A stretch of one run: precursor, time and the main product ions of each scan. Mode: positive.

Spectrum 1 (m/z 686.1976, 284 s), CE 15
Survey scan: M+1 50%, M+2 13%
| MZ | Relative |
| :--- | :--- |
| 147.067 | 36 |
| 149.045 | 18 |
| 207.033 | 43 |
| 221.086 | 18 |
| 223.083 | 19 |
| 266.995 | 17 |
| 283.048 | 28 |
| 324.988 | 21 |
| 326.984 | 22 |
| 341.017 | 100 |
| 342.017 | 65 |
| 343.008 | 25 |
| 343.018 | 38 |
| 355.069 | 46 |
| 357.064 | 25 |
| 429.090 | 29 |
| 430.087 | 38 |
| 431.086 | 39 |

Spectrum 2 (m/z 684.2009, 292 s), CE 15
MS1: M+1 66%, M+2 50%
| MZ | Relative |
| :--- | :--- |
| 147.067 | 18 |
| 207.032 | 34 |
| 221.084 | 30 |
| 222.084 | 12 |
| 266.998 | 29 |
| 281.051 | 25 |
| 324.988 | 14 |
| 341.019 | 100 |
| 342.017 | 36 |
| 343.012 | 23 |
| 355.070 | 43 |
| 356.071 | 15 |
| 357.065 | 11 |
| 400.987 | 10 |
| 429.087 | 63 |
| 430.088 | 15 |
| 431.087 | 18 |
| 684.203 | 12 |

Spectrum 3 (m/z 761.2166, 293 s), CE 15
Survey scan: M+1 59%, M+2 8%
| MZ | Relative |
| :--- | :--- |
| 147.067 | 40 |
| 154.072 | 12 |
| 184.075 | 20 |
| 207.032 | 19 |
| 208.033 | 12 |
| 209.028 | 17 |
| 221.085 | 32 |
| 266.997 | 17 |
| 281.051 | 100 |
| 282.050 | 69 |
| 283.049 | 59 |
| 341.017 | 45 |
| 342.016 | 14 |
| 343.012 | 24 |
| 356.072 | 13 |
| 357.069 | 14 |
| 417.031 | 16 |
| 430.085 | 12 |

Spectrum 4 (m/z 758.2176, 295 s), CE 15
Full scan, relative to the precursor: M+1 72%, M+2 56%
| MZ | Relative |
| :--- | :--- |
| 137.045 | 6 |
| 147.066 | 28 |
| 207.032 | 17 |
| 221.085 | 19 |
| 266.999 | 8 |
| 281.051 | 100 |
| 282.051 | 20 |
| 283.047 | 8 |
| 324.987 | 7 |
| 326.964 | 16 |
| 341.017 | 43 |
| 342.017 | 14 |
| 343.019 | 6 |
| 355.070 | 19 |
| 415.034 | 10 |
| 429.089 | 16 |
| 503.105 | 11 |
| 758.209 | 5 |

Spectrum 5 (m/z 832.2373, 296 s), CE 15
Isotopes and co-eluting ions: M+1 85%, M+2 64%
| MZ | Relative |
| :--- | :--- |
| 147.066 | 18 |
| 149.047 | 8 |
| 207.032 | 10 |
| 221.083 | 49 |
| 221.090 | 8 |
| 222.086 | 14 |
| 265.021 | 8 |
| 266.999 | 26 |
| 281.050 | 88 |
| 282.051 | 23 |
| 283.047 | 14 |
| 326.966 | 9 |
| 341.016 | 23 |
| 355.069 | 100 |
| 356.068 | 34 |
| 357.068 | 22 |
| 400.985 | 16 |
| 832.229 | 12 |

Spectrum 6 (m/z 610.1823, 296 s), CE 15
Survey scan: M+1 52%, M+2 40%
| MZ | Relative |
| :--- | :--- |
| 147.065 | 14 |
| 147.071 | 10 |
| 221.084 | 51 |
| 222.084 | 16 |
| 266.999 | 70 |
| 268.001 | 18 |
| 268.999 | 13 |
| 281.050 | 58 |
| 281.058 | 14 |
| 282.054 | 18 |
| 283.054 | 12 |
| 326.965 | 12 |
| 355.068 | 100 |
| 356.062 | 17 |
| 356.071 | 45 |
| 357.065 | 21 |
| 385.955 | 11 |
| 400.981 | 17 |

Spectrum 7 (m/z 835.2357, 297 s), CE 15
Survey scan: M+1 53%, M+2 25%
| MZ | Relative |
| :--- | :--- |
| 207.033 | 57 |
| 221.083 | 90 |
| 222.084 | 25 |
| 223.082 | 26 |
| 266.996 | 27 |
| 268.000 | 18 |
| 281.045 | 30 |
| 281.053 | 88 |
| 282.049 | 54 |
| 283.047 | 65 |
| 328.960 | 19 |
| 341.023 | 35 |
| 343.013 | 20 |
| 355.070 | 100 |
| 356.068 | 78 |
| 356.075 | 24 |
| 357.066 | 91 |
| 358.062 | 22 |

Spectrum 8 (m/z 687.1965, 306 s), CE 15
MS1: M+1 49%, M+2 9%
| MZ | Relative |
| :--- | :--- |
| 147.066 | 61 |
| 207.034 | 30 |
| 209.028 | 31 |
| 221.086 | 42 |
| 223.082 | 32 |
| 266.998 | 37 |
| 268.000 | 40 |
| 283.045 | 20 |
| 341.018 | 75 |
| 342.019 | 55 |
| 343.009 | 34 |
| 343.017 | 100 |
| 344.020 | 67 |
| 357.066 | 39 |
| 426.051 | 20 |
| 429.090 | 20 |
| 431.091 | 58 |
| 432.081 | 32 |

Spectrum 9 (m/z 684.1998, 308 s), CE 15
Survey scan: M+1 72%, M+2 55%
| MZ | Relative |
| :--- | :--- |
| 147.066 | 29 |
| 149.045 | 10 |
| 207.032 | 39 |
| 221.084 | 47 |
| 267.000 | 29 |
| 281.050 | 27 |
| 324.989 | 14 |
| 341.017 | 100 |
| 342.018 | 35 |
| 343.013 | 19 |
| 355.070 | 37 |
| 356.068 | 12 |
| 400.980 | 10 |
| 429.088 | 49 |
| 430.082 | 9 |
| 430.092 | 27 |
| 431.083 | 14 |
| 684.200 | 20 |

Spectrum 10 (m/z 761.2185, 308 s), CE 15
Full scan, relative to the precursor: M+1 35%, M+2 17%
| MZ | Relative |
| :--- | :--- |
| 147.066 | 35 |
| 207.033 | 26 |
| 221.084 | 40 |
| 281.051 | 100 |
| 282.047 | 22 |
| 282.055 | 18 |
| 283.048 | 54 |
| 284.046 | 24 |
| 326.965 | 19 |
| 328.966 | 28 |
| 341.017 | 34 |
| 342.013 | 23 |
| 343.015 | 55 |
| 343.022 | 16 |
| 355.073 | 20 |
| 417.033 | 19 |
| 431.088 | 20 |
| 761.215 | 18 |

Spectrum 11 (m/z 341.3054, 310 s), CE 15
| MZ | Relative |
| :--- | :--- |
| 147.100 | 15 |
| 159.115 | 18 |
| 205.012 | 16 |
| 224.052 | 15 |
| 240.220 | 16 |
| 240.232 | 100 |
| 241.237 | 16 |
| 294.940 | 26 |
| 296.287 | 19 |
| 296.914 | 31 |
| 297.293 | 18 |
| 314.933 | 24 |
| 323.999 | 15 |
| 324.981 | 36 |
| 326.969 | 69 |
| 326.974 | 34 |
| 327.960 | 22 |
| 341.305 | 31 |

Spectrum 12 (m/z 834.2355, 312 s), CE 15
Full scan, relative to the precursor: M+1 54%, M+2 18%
| MZ | Relative |
| :--- | :--- |
| 147.065 | 18 |
| 207.033 | 18 |
| 221.084 | 59 |
| 222.085 | 12 |
| 223.083 | 12 |
| 266.997 | 23 |
| 267.996 | 13 |
| 268.997 | 12 |
| 281.051 | 68 |
| 282.053 | 22 |
| 283.046 | 21 |
| 341.018 | 21 |
| 342.020 | 12 |
| 355.069 | 100 |
| 356.069 | 58 |
| 357.068 | 47 |
| 358.061 | 10 |
| 834.238 | 22 |

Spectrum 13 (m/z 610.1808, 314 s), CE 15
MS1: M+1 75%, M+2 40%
| MZ | Relative |
| :--- | :--- |
| 147.065 | 13 |
| 149.043 | 17 |
| 221.087 | 45 |
| 222.088 | 21 |
| 223.082 | 12 |
| 266.993 | 13 |
| 267.000 | 41 |
| 281.053 | 52 |
| 282.047 | 25 |
| 328.962 | 11 |
| 355.069 | 100 |
| 356.064 | 25 |
| 356.073 | 15 |
| 357.066 | 18 |
| 357.074 | 14 |
| 400.984 | 23 |
| 402.980 | 12 |
| 415.038 | 22 |

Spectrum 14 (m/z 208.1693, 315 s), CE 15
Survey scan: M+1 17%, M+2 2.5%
| MZ | Relative |
| :--- | :--- |
| 103.007 | 4 |
| 122.059 | 6 |
| 123.066 | 5 |
| 139.994 | 5 |
| 148.077 | 5 |
| 149.083 | 5 |
| 162.093 | 19 |
| 163.095 | 9 |
| 167.087 | 5 |
| 176.105 | 20 |
| 177.114 | 17 |
| 177.143 | 5 |
| 178.077 | 12 |
| 178.124 | 38 |
| 192.140 | 100 |
| 193.145 | 65 |
| 196.081 | 6 |
| 208.169 | 79 |

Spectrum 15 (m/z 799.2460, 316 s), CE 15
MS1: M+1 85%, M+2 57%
| MZ | Relative |
| :--- | :--- |
| 113.057 | 74 |
| 119.086 | 43 |
| 221.085 | 45 |
| 275.802 | 44 |
| 299.264 | 75 |
| 321.817 | 77 |
| 348.857 | 43 |
| 365.241 | 46 |
| 373.148 | 78 |
| 380.337 | 56 |
| 381.972 | 58 |
| 387.244 | 60 |
| 401.703 | 81 |
| 444.758 | 95 |
| 545.909 | 55 |
| 550.327 | 100 |
| 571.167 | 97 |
| 716.286 | 52 |

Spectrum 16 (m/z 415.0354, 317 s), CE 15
| MZ | Relative |
| :--- | :--- |
| 164.101 | 16 |
| 189.197 | 17 |
| 190.120 | 12 |
| 218.993 | 13 |
| 244.817 | 16 |
| 263.115 | 17 |
| 286.116 | 19 |
| 297.922 | 20 |
| 326.966 | 100 |
| 327.973 | 12 |
| 328.964 | 13 |
| 328.976 | 12 |
| 329.972 | 15 |
| 338.404 | 15 |
| 370.931 | 16 |
| 385.773 | 23 |
| 386.966 | 20 |
| 400.996 | 13 |

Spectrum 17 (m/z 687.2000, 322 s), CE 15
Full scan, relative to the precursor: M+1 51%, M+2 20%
| MZ | Relative |
| :--- | :--- |
| 147.066 | 60 |
| 207.031 | 55 |
| 209.032 | 18 |
| 222.086 | 28 |
| 223.081 | 36 |
| 223.086 | 19 |
| 267.000 | 31 |
| 268.993 | 33 |
| 282.051 | 24 |
| 341.016 | 100 |
| 342.018 | 61 |
| 343.016 | 83 |
| 344.017 | 31 |
| 357.070 | 28 |
| 402.987 | 27 |
| 431.085 | 59 |
| 687.191 | 22 |
| 687.207 | 21 |

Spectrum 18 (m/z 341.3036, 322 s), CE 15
| MZ | Relative |
| :--- | :--- |
| 105.035 | 28 |
| 181.098 | 25 |
| 185.013 | 26 |
| 229.190 | 20 |
| 240.229 | 100 |
| 240.235 | 97 |
| 248.985 | 23 |
| 249.989 | 23 |
| 265.944 | 25 |
| 281.063 | 20 |
| 281.081 | 25 |
| 324.994 | 24 |
| 325.219 | 28 |
| 325.986 | 28 |
| 326.962 | 96 |
| 326.971 | 98 |
| 327.965 | 56 |
| 327.971 | 31 |

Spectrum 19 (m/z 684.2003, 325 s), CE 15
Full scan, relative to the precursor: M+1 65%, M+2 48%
| MZ | Relative |
| :--- | :--- |
| 147.065 | 13 |
| 149.046 | 14 |
| 207.033 | 29 |
| 221.085 | 40 |
| 267.000 | 32 |
| 281.052 | 19 |
| 324.983 | 21 |
| 341.018 | 100 |
| 342.012 | 20 |
| 342.021 | 24 |
| 343.014 | 26 |
| 355.069 | 42 |
| 356.074 | 12 |
| 400.984 | 10 |
| 429.090 | 56 |
| 430.087 | 21 |
| 431.083 | 20 |
| 684.196 | 14 |

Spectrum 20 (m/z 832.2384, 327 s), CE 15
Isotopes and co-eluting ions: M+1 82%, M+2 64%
| MZ | Relative |
| :--- | :--- |
| 147.066 | 20 |
| 207.033 | 18 |
| 221.084 | 74 |
| 266.999 | 59 |
| 268.000 | 11 |
| 281.051 | 100 |
| 282.049 | 17 |
| 326.967 | 19 |
| 327.967 | 11 |
| 341.017 | 36 |
| 355.063 | 23 |
| 355.071 | 89 |
| 356.072 | 30 |
| 357.064 | 20 |
| 400.982 | 15 |
| 415.035 | 24 |
| 429.089 | 12 |
| 832.235 | 14 |

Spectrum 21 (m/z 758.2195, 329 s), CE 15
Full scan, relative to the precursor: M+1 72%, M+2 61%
| MZ | Relative |
| :--- | :--- |
| 147.065 | 22 |
| 149.044 | 5 |
| 207.033 | 19 |
| 221.084 | 28 |
| 266.998 | 6 |
| 281.050 | 100 |
| 282.051 | 20 |
| 283.051 | 10 |
| 326.965 | 14 |
| 341.018 | 36 |
| 342.019 | 12 |
| 343.020 | 6 |
| 355.070 | 14 |
| 356.069 | 7 |
| 415.031 | 8 |
| 416.037 | 5 |
| 429.089 | 15 |
| 503.104 | 7 |

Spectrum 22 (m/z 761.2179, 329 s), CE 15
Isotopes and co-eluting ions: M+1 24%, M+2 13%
| MZ | Relative |
| :--- | :--- |
| 147.063 | 18 |
| 184.072 | 42 |
| 207.034 | 27 |
| 221.084 | 26 |
| 221.090 | 22 |
| 281.051 | 100 |
| 282.052 | 100 |
| 283.049 | 88 |
| 284.050 | 18 |
| 341.015 | 41 |
| 342.019 | 73 |
| 343.010 | 39 |
| 343.017 | 26 |
| 355.071 | 23 |
| 356.071 | 17 |
| 416.036 | 18 |
| 417.036 | 23 |
| 761.215 | 28 |

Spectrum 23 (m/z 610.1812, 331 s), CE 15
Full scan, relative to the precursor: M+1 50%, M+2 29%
| MZ | Relative |
| :--- | :--- |
| 147.064 | 24 |
| 149.048 | 22 |
| 207.034 | 26 |
| 208.034 | 13 |
| 221.084 | 100 |
| 222.084 | 23 |
| 265.017 | 16 |
| 266.991 | 32 |
| 267.001 | 84 |
| 267.996 | 29 |
| 281.045 | 37 |
| 281.054 | 73 |
| 352.712 | 15 |
| 355.064 | 40 |
| 355.071 | 94 |
| 356.071 | 53 |
| 400.984 | 33 |
| 596.276 | 14 |

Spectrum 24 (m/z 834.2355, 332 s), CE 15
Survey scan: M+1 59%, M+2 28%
| MZ | Relative |
| :--- | :--- |
| 147.066 | 18 |
| 221.084 | 41 |
| 222.084 | 18 |
| 266.995 | 24 |
| 281.050 | 100 |
| 282.050 | 58 |
| 283.048 | 20 |
| 326.969 | 18 |
| 341.017 | 31 |
| 342.024 | 16 |
| 343.013 | 24 |
| 355.070 | 88 |
| 356.063 | 26 |
| 356.070 | 71 |
| 357.067 | 48 |
| 402.981 | 22 |
| 415.033 | 16 |
| 834.240 | 25 |

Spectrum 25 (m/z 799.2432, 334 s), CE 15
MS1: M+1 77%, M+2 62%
| MZ | Relative |
| :--- | :--- |
| 112.896 | 67 |
| 125.074 | 70 |
| 221.989 | 67 |
| 262.124 | 58 |
| 292.238 | 60 |
| 448.738 | 48 |
| 462.754 | 51 |
| 517.914 | 100 |
| 519.260 | 52 |
| 536.231 | 82 |
| 553.896 | 54 |
| 591.071 | 79 |
| 617.065 | 49 |
| 621.252 | 45 |
| 697.211 | 58 |
| 710.364 | 45 |
| 780.641 | 49 |
| 782.591 | 48 |

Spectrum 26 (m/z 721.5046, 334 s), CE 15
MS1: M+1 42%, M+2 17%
| MZ | Relative |
| :--- | :--- |
| 112.899 | 55 |
| 184.074 | 81 |
| 305.188 | 60 |
| 341.308 | 85 |
| 342.305 | 87 |
| 437.080 | 51 |
| 441.479 | 89 |
| 461.326 | 100 |
| 468.192 | 60 |
| 470.459 | 66 |
| 539.037 | 58 |
| 548.463 | 51 |
| 559.814 | 53 |
| 583.222 | 77 |
| 595.316 | 51 |
| 598.889 | 68 |
| 661.248 | 60 |
| 691.350 | 100 |

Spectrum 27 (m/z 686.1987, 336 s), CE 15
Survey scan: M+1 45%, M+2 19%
| MZ | Relative |
| :--- | :--- |
| 207.033 | 59 |
| 221.085 | 53 |
| 222.085 | 43 |
| 223.083 | 27 |
| 281.048 | 50 |
| 282.049 | 27 |
| 324.984 | 31 |
| 326.991 | 26 |
| 341.018 | 100 |
| 341.025 | 73 |
| 342.017 | 63 |
| 343.014 | 35 |
| 343.022 | 54 |
| 355.072 | 41 |
| 429.088 | 38 |
| 430.085 | 75 |
| 431.084 | 66 |
| 686.197 | 51 |

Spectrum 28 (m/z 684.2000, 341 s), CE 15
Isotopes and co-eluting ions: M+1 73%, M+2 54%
| MZ | Relative |
| :--- | :--- |
| 147.066 | 26 |
| 207.032 | 35 |
| 221.084 | 54 |
| 265.019 | 8 |
| 266.998 | 29 |
| 268.000 | 11 |
| 281.051 | 23 |
| 324.985 | 11 |
| 341.018 | 100 |
| 342.018 | 27 |
| 343.014 | 24 |
| 355.069 | 43 |
| 356.070 | 23 |
| 400.984 | 10 |
| 429.086 | 56 |
| 430.086 | 18 |
| 431.082 | 12 |
| 684.196 | 17 |

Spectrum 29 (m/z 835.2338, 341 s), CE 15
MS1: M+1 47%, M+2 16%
| MZ | Relative |
| :--- | :--- |
| 147.065 | 31 |
| 207.032 | 26 |
| 221.082 | 39 |
| 223.081 | 18 |
| 266.999 | 30 |
| 281.050 | 100 |
| 282.052 | 29 |
| 283.045 | 23 |
| 283.056 | 16 |
| 341.020 | 39 |
| 342.016 | 21 |
| 355.069 | 45 |
| 356.069 | 60 |
| 357.061 | 23 |
| 357.072 | 28 |
| 358.067 | 17 |
| 359.065 | 16 |
| 835.232 | 28 |

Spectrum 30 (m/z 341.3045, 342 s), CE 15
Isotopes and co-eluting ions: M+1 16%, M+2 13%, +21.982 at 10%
| MZ | Relative |
| :--- | :--- |
| 123.089 | 8 |
| 126.015 | 12 |
| 195.035 | 12 |
| 240.232 | 81 |
| 249.123 | 22 |
| 252.980 | 12 |
| 254.982 | 12 |
| 260.114 | 15 |
| 272.227 | 15 |
| 280.182 | 10 |
| 296.912 | 17 |
| 296.921 | 50 |
| 297.295 | 9 |
| 298.191 | 10 |
| 324.987 | 16 |
| 326.967 | 100 |
| 327.987 | 11 |
| 341.301 | 67 |

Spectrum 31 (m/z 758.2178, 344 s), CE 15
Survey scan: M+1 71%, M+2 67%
| MZ | Relative |
| :--- | :--- |
| 147.065 | 25 |
| 149.045 | 10 |
| 184.074 | 15 |
| 207.034 | 14 |
| 221.085 | 35 |
| 222.086 | 9 |
| 266.997 | 18 |
| 281.045 | 29 |
| 281.051 | 100 |
| 282.052 | 32 |
| 326.964 | 20 |
| 341.018 | 37 |
| 342.020 | 11 |
| 355.069 | 17 |
| 415.036 | 15 |
| 429.084 | 14 |
| 503.106 | 15 |
| 758.213 | 11 |

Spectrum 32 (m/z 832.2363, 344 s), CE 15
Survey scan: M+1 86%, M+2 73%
| MZ | Relative |
| :--- | :--- |
| 147.066 | 16 |
| 149.046 | 12 |
| 207.030 | 11 |
| 221.085 | 41 |
| 222.083 | 15 |
| 268.000 | 12 |
| 281.050 | 66 |
| 282.049 | 12 |
| 326.964 | 10 |
| 341.015 | 22 |
| 341.025 | 10 |
| 355.069 | 100 |
| 356.069 | 26 |
| 357.068 | 12 |
| 400.983 | 11 |
| 415.032 | 11 |
| 429.085 | 9 |
| 832.237 | 12 |

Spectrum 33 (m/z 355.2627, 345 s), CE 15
| MZ | Relative |
| :--- | :--- |
| 107.086 | 51 |
| 122.059 | 49 |
| 135.119 | 67 |
| 145.100 | 54 |
| 185.134 | 77 |
| 211.152 | 52 |
| 216.142 | 64 |
| 240.185 | 39 |
| 241.196 | 100 |
| 250.968 | 52 |
| 266.995 | 92 |
| 267.981 | 39 |
| 267.996 | 46 |
| 268.008 | 40 |
| 278.135 | 95 |
| 296.297 | 57 |
| 339.208 | 42 |
| 340.188 | 66 |

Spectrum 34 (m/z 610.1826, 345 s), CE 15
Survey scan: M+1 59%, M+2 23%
| MZ | Relative |
| :--- | :--- |
| 184.072 | 15 |
| 221.083 | 51 |
| 266.992 | 24 |
| 267.002 | 39 |
| 267.994 | 14 |
| 268.004 | 25 |
| 268.999 | 15 |
| 281.048 | 43 |
| 326.963 | 12 |
| 355.068 | 100 |
| 355.079 | 20 |
| 356.068 | 45 |
| 400.982 | 31 |
| 401.974 | 11 |
| 401.986 | 12 |
| 415.035 | 10 |
| 525.285 | 10 |
| 588.749 | 12 |

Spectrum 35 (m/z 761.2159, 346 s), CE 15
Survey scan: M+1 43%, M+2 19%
| MZ | Relative |
| :--- | :--- |
| 147.066 | 62 |
| 184.072 | 48 |
| 207.034 | 36 |
| 208.033 | 21 |
| 221.085 | 36 |
| 222.079 | 25 |
| 281.049 | 100 |
| 282.053 | 78 |
| 283.037 | 22 |
| 283.049 | 89 |
| 283.056 | 31 |
| 300.068 | 21 |
| 342.018 | 40 |
| 343.013 | 32 |
| 417.033 | 29 |
| 505.108 | 24 |
| 756.225 | 21 |
| 761.224 | 28 |

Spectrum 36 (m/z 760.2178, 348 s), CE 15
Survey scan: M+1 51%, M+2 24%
| MZ | Relative |
| :--- | :--- |
| 147.066 | 21 |
| 184.075 | 14 |
| 207.032 | 14 |
| 221.085 | 21 |
| 222.083 | 15 |
| 281.051 | 100 |
| 282.051 | 37 |
| 283.049 | 42 |
| 326.967 | 10 |
| 341.014 | 20 |
| 341.023 | 28 |
| 342.016 | 22 |
| 343.012 | 18 |
| 355.071 | 11 |
| 356.072 | 18 |
| 417.036 | 11 |
| 429.084 | 13 |
| 431.085 | 15 |

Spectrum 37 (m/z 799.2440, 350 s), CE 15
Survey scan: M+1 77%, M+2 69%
| MZ | Relative |
| :--- | :--- |
| 184.073 | 100 |
| 213.852 | 43 |
| 346.858 | 44 |
| 351.248 | 39 |
| 389.878 | 70 |
| 416.983 | 59 |
| 419.679 | 46 |
| 421.867 | 39 |
| 441.906 | 69 |
| 465.320 | 43 |
| 577.366 | 50 |
| 582.751 | 81 |
| 606.493 | 38 |
| 624.192 | 48 |
| 661.276 | 40 |
| 667.179 | 44 |
| 729.729 | 46 |
| 738.382 | 49 |

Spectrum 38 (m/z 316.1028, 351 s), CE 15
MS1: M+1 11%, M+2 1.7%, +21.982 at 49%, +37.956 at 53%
| MZ | Relative |
| :--- | :--- |
| 123.025 | 15 |
| 135.064 | 12 |
| 141.023 | 18 |
| 141.056 | 13 |
| 142.030 | 68 |
| 143.035 | 100 |
| 144.025 | 19 |
| 150.015 | 23 |
| 151.020 | 30 |
| 167.038 | 19 |
| 168.045 | 50 |
| 169.051 | 30 |
| 170.034 | 13 |
| 209.052 | 12 |
| 210.054 | 72 |
| 211.058 | 14 |
| 211.064 | 13 |
| 237.072 | 12 |

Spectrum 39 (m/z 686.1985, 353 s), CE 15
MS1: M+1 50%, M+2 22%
| MZ | Relative |
| :--- | :--- |
| 147.066 | 94 |
| 148.067 | 29 |
| 207.032 | 71 |
| 209.030 | 64 |
| 221.085 | 63 |
| 282.051 | 28 |
| 324.987 | 24 |
| 341.018 | 100 |
| 342.017 | 85 |
| 342.025 | 36 |
| 343.015 | 75 |
| 355.064 | 27 |
| 355.072 | 27 |
| 356.067 | 50 |
| 429.086 | 53 |
| 430.086 | 74 |
| 430.096 | 22 |
| 431.089 | 64 |

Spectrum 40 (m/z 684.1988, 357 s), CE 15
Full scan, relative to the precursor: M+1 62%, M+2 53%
| MZ | Relative |
| :--- | :--- |
| 147.067 | 16 |
| 207.032 | 30 |
| 221.084 | 32 |
| 222.083 | 12 |
| 266.998 | 23 |
| 281.050 | 23 |
| 341.018 | 100 |
| 342.017 | 24 |
| 343.018 | 10 |
| 355.067 | 32 |
| 355.074 | 22 |
| 401.981 | 9 |
| 429.087 | 31 |
| 429.095 | 12 |
| 430.081 | 10 |
| 430.089 | 10 |
| 431.086 | 11 |
| 684.199 | 12 |

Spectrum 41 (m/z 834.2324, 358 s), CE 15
| MZ | Relative |
| :--- | :--- |
| 147.065 | 28 |
| 149.044 | 17 |
| 207.032 | 18 |
| 221.085 | 34 |
| 222.084 | 15 |
| 266.999 | 36 |
| 268.005 | 14 |
| 281.050 | 78 |
| 282.050 | 26 |
| 341.014 | 18 |
| 342.018 | 16 |
| 343.015 | 15 |
| 355.068 | 100 |
| 356.070 | 73 |
| 357.067 | 37 |
| 400.986 | 18 |
| 415.037 | 14 |
| 834.230 | 24 |

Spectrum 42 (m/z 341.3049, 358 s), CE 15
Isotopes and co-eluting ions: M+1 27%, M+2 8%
| MZ | Relative |
| :--- | :--- |
| 100.019 | 21 |
| 131.073 | 35 |
| 134.107 | 31 |
| 225.141 | 20 |
| 240.230 | 100 |
| 254.090 | 19 |
| 270.995 | 24 |
| 296.915 | 31 |
| 296.921 | 21 |
| 298.301 | 21 |
| 312.119 | 25 |
| 314.924 | 19 |
| 315.157 | 34 |
| 324.985 | 47 |
| 326.965 | 93 |
| 327.965 | 53 |
| 341.300 | 28 |
| 341.308 | 20 |

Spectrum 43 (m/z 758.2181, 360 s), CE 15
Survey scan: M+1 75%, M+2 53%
| MZ | Relative |
| :--- | :--- |
| 147.068 | 11 |
| 184.073 | 19 |
| 207.033 | 14 |
| 221.083 | 32 |
| 267.000 | 13 |
| 281.051 | 100 |
| 282.053 | 23 |
| 283.049 | 9 |
| 324.985 | 9 |
| 326.964 | 18 |
| 327.965 | 7 |
| 341.019 | 48 |
| 342.019 | 12 |
| 343.011 | 7 |
| 355.071 | 17 |
| 415.034 | 15 |
| 429.089 | 13 |
| 503.102 | 8 |

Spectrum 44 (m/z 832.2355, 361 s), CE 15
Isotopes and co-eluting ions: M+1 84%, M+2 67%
| MZ | Relative |
| :--- | :--- |
| 147.066 | 16 |
| 149.044 | 7 |
| 184.074 | 8 |
| 207.031 | 15 |
| 221.086 | 43 |
| 266.998 | 37 |
| 281.051 | 66 |
| 282.051 | 13 |
| 282.059 | 10 |
| 326.968 | 16 |
| 341.017 | 24 |
| 342.015 | 7 |
| 355.064 | 39 |
| 355.072 | 100 |
| 356.072 | 35 |
| 357.067 | 16 |
| 415.034 | 14 |
| 832.234 | 7 |

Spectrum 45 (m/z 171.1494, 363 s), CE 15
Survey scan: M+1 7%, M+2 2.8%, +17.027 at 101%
| MZ | Relative |
| :--- | :--- |
| 100.075 | 89 |
| 133.068 | 100 |
| 141.068 | 78 |
| 147.091 | 70 |
| 169.068 | 52 |

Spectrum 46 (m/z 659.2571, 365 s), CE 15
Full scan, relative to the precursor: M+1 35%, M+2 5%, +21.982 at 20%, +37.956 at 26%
| MZ | Relative |
| :--- | :--- |
| 192.957 | 5 |
| 298.985 | 8 |
| 298.993 | 35 |
| 343.197 | 15 |
| 361.274 | 5 |
| 385.273 | 17 |
| 413.822 | 5 |
| 439.198 | 6 |
| 481.212 | 15 |
| 482.216 | 5 |
| 495.167 | 7 |
| 515.208 | 7 |
| 515.219 | 7 |
| 543.214 | 6 |
| 569.860 | 5 |
| 610.535 | 5 |
| 657.580 | 5 |
| 659.255 | 100 |

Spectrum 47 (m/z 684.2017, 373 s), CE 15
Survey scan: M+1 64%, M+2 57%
| MZ | Relative |
| :--- | :--- |
| 147.066 | 31 |
| 207.032 | 55 |
| 221.085 | 68 |
| 222.087 | 19 |
| 266.997 | 48 |
| 281.049 | 24 |
| 283.046 | 15 |
| 324.986 | 18 |
| 341.014 | 100 |
| 341.021 | 60 |
| 342.017 | 65 |
| 343.012 | 24 |
| 355.070 | 25 |
| 359.031 | 15 |
| 429.088 | 86 |
| 430.088 | 41 |
| 431.082 | 27 |
| 684.199 | 17 |

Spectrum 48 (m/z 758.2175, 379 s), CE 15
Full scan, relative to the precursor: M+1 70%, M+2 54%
| MZ | Relative |
| :--- | :--- |
| 147.065 | 14 |
| 184.074 | 9 |
| 207.033 | 24 |
| 221.086 | 17 |
| 267.000 | 11 |
| 281.050 | 100 |
| 282.050 | 20 |
| 283.048 | 8 |
| 326.964 | 16 |
| 341.017 | 42 |
| 341.024 | 12 |
| 342.020 | 17 |
| 355.068 | 14 |
| 415.031 | 8 |
| 416.035 | 8 |
| 429.087 | 7 |
| 503.113 | 9 |
| 758.219 | 8 |

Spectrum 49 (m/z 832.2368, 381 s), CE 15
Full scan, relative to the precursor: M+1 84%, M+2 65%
| MZ | Relative |
| :--- | :--- |
| 147.066 | 24 |
| 149.045 | 10 |
| 207.030 | 18 |
| 221.085 | 49 |
| 267.000 | 29 |
| 267.998 | 9 |
| 281.051 | 73 |
| 282.049 | 15 |
| 283.047 | 8 |
| 326.963 | 11 |
| 341.016 | 31 |
| 355.069 | 100 |
| 356.063 | 15 |
| 356.079 | 13 |
| 357.067 | 26 |
| 415.035 | 15 |
| 429.086 | 11 |
| 832.243 | 10 |

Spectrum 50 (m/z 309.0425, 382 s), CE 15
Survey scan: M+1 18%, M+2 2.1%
| MZ | Relative |
| :--- | :--- |
| 121.103 | 25 |
| 133.930 | 100 |
| 135.100 | 30 |
| 140.072 | 43 |
| 148.986 | 25 |
| 166.161 | 22 |
| 204.102 | 38 |
| 205.829 | 47 |
| 206.036 | 33 |
| 213.061 | 40 |
| 263.184 | 44 |
| 268.266 | 24 |
| 268.973 | 38 |
| 269.148 | 23 |
| 269.980 | 27 |
| 273.160 | 22 |
| 290.183 | 33 |
| 295.213 | 24 |

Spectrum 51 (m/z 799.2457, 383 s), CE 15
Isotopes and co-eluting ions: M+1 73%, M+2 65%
| MZ | Relative |
| :--- | :--- |
| 115.076 | 63 |
| 221.084 | 54 |
| 267.998 | 59 |
| 281.047 | 43 |
| 336.289 | 46 |
| 385.217 | 43 |
| 397.468 | 57 |
| 426.259 | 50 |
| 498.920 | 50 |
| 503.095 | 44 |
| 551.500 | 43 |
| 567.326 | 50 |
| 607.028 | 56 |
| 611.512 | 52 |
| 653.332 | 83 |
| 742.857 | 100 |
| 759.566 | 41 |
| 761.084 | 41 |

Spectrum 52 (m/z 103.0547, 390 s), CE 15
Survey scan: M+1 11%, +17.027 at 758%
| MZ | Relative |
| :--- | :--- |
| 100.804 | 100 |
| 103.055 | 35 |

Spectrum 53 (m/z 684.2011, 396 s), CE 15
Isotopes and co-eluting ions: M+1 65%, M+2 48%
| MZ | Relative |
| :--- | :--- |
| 147.065 | 16 |
| 207.031 | 24 |
| 221.084 | 22 |
| 266.999 | 42 |
| 281.049 | 23 |
| 324.988 | 12 |
| 341.017 | 100 |
| 342.020 | 37 |
| 343.019 | 9 |
| 355.068 | 33 |
| 355.075 | 12 |
| 356.070 | 10 |
| 359.028 | 11 |
| 400.983 | 13 |
| 429.087 | 65 |
| 430.089 | 16 |
| 431.086 | 11 |
| 684.201 | 12 |

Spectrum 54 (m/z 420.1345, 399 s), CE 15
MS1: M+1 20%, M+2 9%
| MZ | Relative |
| :--- | :--- |
| 159.044 | 19 |
| 162.967 | 42 |
| 194.119 | 24 |
| 201.165 | 41 |
| 207.972 | 26 |
| 223.055 | 24 |
| 224.057 | 22 |
| 225.051 | 26 |
| 256.819 | 21 |
| 319.079 | 19 |
| 333.055 | 23 |
| 333.069 | 100 |
| 334.065 | 31 |
| 345.131 | 62 |
| 369.181 | 36 |
| 394.920 | 21 |
| 404.184 | 30 |
| 420.132 | 22 |

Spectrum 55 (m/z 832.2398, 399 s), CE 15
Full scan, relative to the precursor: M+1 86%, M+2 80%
| MZ | Relative |
| :--- | :--- |
| 147.066 | 15 |
| 149.046 | 12 |
| 184.073 | 12 |
| 207.032 | 11 |
| 221.083 | 52 |
| 222.089 | 10 |
| 266.997 | 20 |
| 281.051 | 100 |
| 282.053 | 13 |
| 341.012 | 20 |
| 342.017 | 15 |
| 355.070 | 83 |
| 356.062 | 11 |
| 356.069 | 15 |
| 357.066 | 23 |
| 357.078 | 11 |
| 504.105 | 10 |
| 832.238 | 14 |

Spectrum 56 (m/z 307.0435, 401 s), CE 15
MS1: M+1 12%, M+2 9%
| MZ | Relative |
| :--- | :--- |
| 110.104 | 59 |
| 121.089 | 80 |
| 135.119 | 74 |
| 137.060 | 85 |
| 137.074 | 59 |
| 144.048 | 96 |
| 160.041 | 63 |
| 194.089 | 76 |
| 197.129 | 52 |
| 232.100 | 98 |
| 239.065 | 67 |
| 252.932 | 65 |
| 262.176 | 56 |
| 262.186 | 100 |
| 265.019 | 91 |
| 267.992 | 70 |
| 268.979 | 59 |
| 290.174 | 56 |

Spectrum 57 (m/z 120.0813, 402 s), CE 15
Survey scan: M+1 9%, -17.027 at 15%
| MZ | Relative |
| :--- | :--- |
| 103.054 | 100 |
| 112.344 | 29 |
| 116.171 | 26 |
| 118.065 | 54 |
| 120.079 | 97 |

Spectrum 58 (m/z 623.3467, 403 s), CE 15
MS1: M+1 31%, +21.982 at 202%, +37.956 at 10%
| MZ | Relative |
| :--- | :--- |
| 119.085 | 6 |
| 142.089 | 17 |
| 159.062 | 7 |
| 184.071 | 9 |
| 184.099 | 14 |
| 243.120 | 12 |
| 261.117 | 11 |
| 261.128 | 73 |
| 262.126 | 9 |
| 262.134 | 17 |
| 263.121 | 18 |
| 342.275 | 6 |
| 359.105 | 12 |
| 525.368 | 100 |
| 526.356 | 7 |
| 526.372 | 30 |
| 527.371 | 13 |
| 527.380 | 13 |

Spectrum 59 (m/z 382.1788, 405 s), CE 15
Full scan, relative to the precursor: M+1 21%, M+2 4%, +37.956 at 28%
| MZ | Relative |
| :--- | :--- |
| 125.018 | 6 |
| 126.025 | 26 |
| 127.027 | 3 |
| 127.032 | 4 |
| 157.065 | 4 |
| 185.098 | 100 |
| 186.103 | 8 |
| 187.095 | 4 |

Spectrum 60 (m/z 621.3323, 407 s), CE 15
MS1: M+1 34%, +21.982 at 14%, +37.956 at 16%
| MZ | Relative |
| :--- | :--- |
| 142.086 | 8 |
| 159.060 | 8 |
| 166.084 | 11 |
| 184.094 | 15 |
| 189.018 | 31 |
| 243.119 | 8 |
| 261.125 | 100 |
| 262.134 | 20 |
| 291.069 | 9 |
| 359.104 | 14 |
| 523.349 | 49 |
| 523.358 | 70 |
| 524.353 | 29 |
| 524.365 | 20 |
| 525.355 | 33 |
| 525.365 | 26 |
| 598.138 | 13 |
| 621.334 | 9 |

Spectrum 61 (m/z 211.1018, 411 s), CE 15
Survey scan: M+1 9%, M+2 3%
| MZ | Relative |
| :--- | :--- |
| 125.016 | 90 |
| 125.096 | 16 |
| 127.015 | 15 |
| 137.068 | 12 |
| 137.976 | 16 |
| 139.100 | 13 |
| 143.075 | 20 |
| 152.029 | 37 |
| 153.032 | 19 |
| 154.037 | 25 |
| 173.030 | 11 |
| 194.957 | 16 |
| 196.082 | 12 |
| 211.105 | 100 |

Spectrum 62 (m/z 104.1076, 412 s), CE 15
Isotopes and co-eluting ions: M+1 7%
| MZ | Relative |
| :--- | :--- |
| 100.303 | 5 |
| 101.709 | 7 |
| 101.849 | 8 |
| 102.148 | 13 |
| 104.107 | 100 |

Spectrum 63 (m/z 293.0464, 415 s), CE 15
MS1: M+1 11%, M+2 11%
| MZ | Relative |
| :--- | :--- |
| 117.057 | 51 |
| 124.076 | 45 |
| 124.110 | 35 |
| 145.056 | 33 |
| 145.079 | 73 |
| 156.095 | 63 |
| 160.041 | 61 |
| 164.096 | 61 |
| 179.091 | 33 |
| 180.017 | 51 |
| 190.091 | 45 |
| 225.043 | 35 |
| 225.133 | 33 |
| 234.037 | 57 |
| 252.970 | 100 |
| 253.979 | 41 |
| 265.023 | 71 |
| 266.211 | 69 |

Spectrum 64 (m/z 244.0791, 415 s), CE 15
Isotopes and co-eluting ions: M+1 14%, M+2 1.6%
| MZ | Relative |
| :--- | :--- |
| 104.107 | 100 |
| 114.966 | 34 |
| 121.093 | 24 |
| 126.968 | 34 |
| 135.114 | 21 |
| 142.076 | 24 |
| 148.039 | 18 |
| 155.072 | 25 |
| 189.053 | 34 |
| 193.102 | 34 |
| 196.054 | 24 |
| 197.089 | 57 |
| 202.084 | 35 |
| 209.007 | 20 |
| 211.059 | 20 |
| 227.070 | 34 |

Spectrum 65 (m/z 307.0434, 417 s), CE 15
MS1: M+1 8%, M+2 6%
| MZ | Relative |
| :--- | :--- |
| 102.035 | 61 |
| 104.105 | 57 |
| 106.067 | 63 |
| 113.923 | 48 |
| 122.166 | 46 |
| 132.885 | 40 |
| 171.112 | 47 |
| 183.938 | 100 |
| 190.967 | 46 |
| 193.842 | 50 |
| 194.122 | 88 |
| 225.781 | 55 |
| 258.728 | 71 |
| 264.035 | 48 |
| 280.222 | 69 |
| 281.315 | 54 |
| 288.065 | 40 |
| 291.206 | 49 |

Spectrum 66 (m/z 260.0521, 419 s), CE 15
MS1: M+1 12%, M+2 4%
| MZ | Relative |
| :--- | :--- |
| 104.107 | 100 |
| 104.110 | 44 |
| 127.077 | 37 |
| 175.122 | 25 |
| 221.139 | 42 |
| 231.117 | 34 |
| 246.189 | 32 |

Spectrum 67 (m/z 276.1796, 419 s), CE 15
| MZ | Relative |
| :--- | :--- |
| 103.054 | 10 |
| 104.108 | 13 |
| 107.005 | 10 |
| 135.000 | 9 |
| 136.075 | 13 |
| 152.060 | 20 |
| 171.036 | 11 |
| 173.053 | 9 |
| 176.957 | 11 |
| 177.896 | 32 |
| 182.153 | 28 |
| 183.035 | 15 |
| 195.029 | 11 |
| 201.048 | 100 |
| 221.038 | 9 |
| 228.843 | 14 |
| 249.160 | 14 |

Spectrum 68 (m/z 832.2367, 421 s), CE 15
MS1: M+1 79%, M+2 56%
| MZ | Relative |
| :--- | :--- |
| 207.035 | 12 |
| 221.083 | 38 |
| 222.082 | 16 |
| 266.996 | 27 |
| 281.050 | 84 |
| 282.051 | 19 |
| 326.962 | 27 |
| 341.010 | 29 |
| 355.070 | 100 |
| 356.068 | 31 |
| 357.070 | 19 |
| 358.065 | 11 |
| 429.088 | 13 |
| 471.768 | 17 |
| 489.059 | 12 |
| 577.135 | 14 |
| 617.418 | 13 |
| 633.652 | 11 |

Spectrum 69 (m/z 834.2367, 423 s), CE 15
| MZ | Relative |
| :--- | :--- |
| 147.069 | 16 |
| 182.059 | 24 |
| 190.994 | 16 |
| 201.108 | 18 |
| 207.036 | 32 |
| 221.084 | 38 |
| 224.083 | 20 |
| 267.002 | 28 |
| 281.051 | 30 |
| 281.058 | 16 |
| 282.049 | 39 |
| 326.969 | 41 |
| 341.017 | 45 |
| 355.068 | 100 |
| 356.071 | 72 |
| 357.074 | 37 |
| 418.026 | 24 |
| 834.229 | 45 |

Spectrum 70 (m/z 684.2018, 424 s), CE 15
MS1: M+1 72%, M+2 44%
| MZ | Relative |
| :--- | :--- |
| 207.033 | 58 |
| 221.085 | 62 |
| 223.061 | 20 |
| 267.001 | 33 |
| 267.998 | 28 |
| 281.054 | 50 |
| 285.004 | 20 |
| 300.061 | 25 |
| 324.984 | 42 |
| 326.961 | 24 |
| 341.016 | 85 |
| 342.017 | 100 |
| 343.016 | 30 |
| 355.070 | 51 |
| 355.684 | 25 |
| 400.980 | 24 |
| 400.991 | 20 |
| 429.088 | 44 |

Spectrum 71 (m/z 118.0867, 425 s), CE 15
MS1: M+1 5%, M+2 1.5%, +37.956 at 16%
| MZ | Relative |
| :--- | :--- |
| 102.985 | 4 |
| 106.043 | 6 |
| 108.118 | 4 |
| 109.891 | 6 |
| 114.861 | 4 |
| 118.087 | 100 |

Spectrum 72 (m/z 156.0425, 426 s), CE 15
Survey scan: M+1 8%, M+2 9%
| MZ | Relative |
| :--- | :--- |
| 106.328 | 46 |
| 144.080 | 100 |

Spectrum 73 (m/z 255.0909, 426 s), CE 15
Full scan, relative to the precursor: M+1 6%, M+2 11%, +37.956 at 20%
| MZ | Relative |
| :--- | :--- |
| 100.075 | 6 |
| 101.917 | 9 |
| 109.027 | 6 |
| 119.063 | 5 |
| 125.017 | 36 |
| 128.034 | 6 |
| 140.068 | 100 |
| 140.090 | 5 |
| 152.025 | 5 |
| 168.024 | 11 |
| 172.064 | 5 |
| 182.096 | 8 |
| 213.882 | 5 |
| 215.097 | 7 |
| 216.047 | 13 |
| 221.181 | 12 |
| 247.195 | 8 |
| 247.204 | 13 |

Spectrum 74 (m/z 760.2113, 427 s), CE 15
| MZ | Relative |
| :--- | :--- |
| 156.042 | 28 |
| 221.084 | 25 |
| 247.202 | 40 |
| 281.051 | 100 |
| 282.051 | 63 |
| 283.042 | 20 |
| 326.963 | 29 |
| 328.960 | 30 |
| 341.014 | 20 |
| 353.184 | 23 |
| 355.071 | 23 |
| 412.816 | 18 |
| 415.038 | 19 |
| 416.035 | 23 |
| 417.039 | 18 |
| 503.108 | 27 |
| 595.228 | 17 |
| 730.141 | 25 |

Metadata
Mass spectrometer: Waters SYNAPT G2-S
